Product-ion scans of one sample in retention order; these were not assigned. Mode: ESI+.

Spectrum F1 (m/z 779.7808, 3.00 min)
- Large (>10%): 553.9816, 554.9727, 639.3719, 639.6735, 639.8858, 715.0516, 716.0760, 716.9940
- Small (<10%): 551.8732, 638.9911, 640.1929

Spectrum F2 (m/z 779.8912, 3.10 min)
- Large (>10%): 553.9429, 554.1276, 554.9681, 639.7399, 639.9631
- Small (<10%): 638.8020, 639.0532

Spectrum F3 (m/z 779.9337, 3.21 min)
- Large (>10%): 553.9572, 554.9349, 639.6467, 639.9028
- Small (<10%): 554.1682, 554.5806, 640.1428, 641.0906

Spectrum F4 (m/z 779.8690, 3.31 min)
- Large (>10%): 523.7725, 551.8707, 553.9292, 554.9844, 639.1568, 639.4592, 639.8193
- Small (<10%): 554.1087, 578.0532, 595.6470, 640.2811, 640.7244, 641.0162, 762.1157

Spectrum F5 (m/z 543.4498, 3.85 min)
- Large (>10%): 350.0068, 396.9548, 414.9197, 497.9634, 498.1129, 498.9758, 526.0563, 526.1697, 526.9821
- Small (<10%): 253.7751, 279.7720, 353.0205, 499.1190, 500.0012

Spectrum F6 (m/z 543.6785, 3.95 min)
- Large (>10%): 228.0842, 286.0046, 398.0928, 398.9359, 407.1465, 416.8423, 417.0193, 479.0534, 497.9647, 499.9486, 500.1760, 500.9775, 526.1040, 528.0215

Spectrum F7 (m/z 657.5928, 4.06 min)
- Large (>10%): 639.0693, 640.1853, 641.0716, 642.4722
- Small (<10%): 245.8040, 391.0857, 486.0588, 487.9688, 504.0434, 515.9281, 621.0137, 622.0933, 623.0644, 641.2983

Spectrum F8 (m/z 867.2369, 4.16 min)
- Large (>10%): 412.0866, 413.0998, 704.3223, 720.4286, 721.4012, 722.3513, 723.3900, 850.4356, 851.5157
- Small (<10%): 395.9688, 414.1615, 848.0430, 849.3420, 850.6522

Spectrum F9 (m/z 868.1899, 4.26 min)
- Large (>10%): 722.3911, 850.4838, 851.4528, 852.4713, 866.4914
- Small (<10%): 723.4279, 851.7060

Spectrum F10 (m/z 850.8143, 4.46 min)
- Large (>10%): 396.1287, 397.0604, 704.3311, 704.5114, 705.3692, 706.2848
- Small (<10%): 558.2539, 568.1475, 706.4470, 820.1175, 823.6678, 831.4637, 832.3139, 833.0533

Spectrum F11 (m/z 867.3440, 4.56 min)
- Large (>10%): 412.1205, 414.1127, 720.3889, 721.3710, 722.3911, 723.3918, 850.4817, 851.5018
- Small (<10%): 394.1401, 413.2086, 720.5261, 721.5604, 850.7777

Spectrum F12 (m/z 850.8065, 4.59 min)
- Large (>10%): 545.9913, 559.8052, 593.1729, 594.9572, 678.1673, 704.3383, 705.2610, 736.0244, 770.2116, 794.8359, 804.2326, 832.9316, 833.1360, 845.1783

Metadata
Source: Fungi
Acquired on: amaZon X
Preparation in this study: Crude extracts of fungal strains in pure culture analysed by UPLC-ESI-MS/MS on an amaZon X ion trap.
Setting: root endosphere isolate
Method: UPLC-ESI-MS/MS, amaZon X
Material: crude extract of pure fungal culture
Title: Metabolomics-based chemotaxonomy of root endophytic fungi - UPLC-ESI-MS/MS dataset
Tags: Endophytes, Fungi
